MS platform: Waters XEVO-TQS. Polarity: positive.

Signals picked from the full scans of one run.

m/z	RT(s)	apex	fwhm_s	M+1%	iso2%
142.096	768	1.3e8	15	-	-
142.033	768	1.3e8	15	-	-
141.843	768	1.3e8	15	-	-
155.189	768	1.3e8	15	-	-
141.464	768	1.3e8	13	-	-
154.430	768	1.3e8	14	-	-
113.379	768	1.2e8	13	-	-
137.921	768	1.2e8	15	-	-
141.400	768	1.2e8	13	-	-
155.253	768	1.2e8	14	-	-
137.795	768	1.1e8	15	-	-
138.174	768	1.0e8	14	-	-
182.894	768	9.5e7	13	-	-
90.102	768	9.5e7	11	-	-
183.084	768	8.9e7	13	-	-
154.367	768	8.9e7	13	-	-
182.768	768	8.7e7	14	-	-
88.900	769	1.1e8	14	-	-
182.704	769	9.2e7	13	-	-
155.316	769	8.8e7	13	-	-
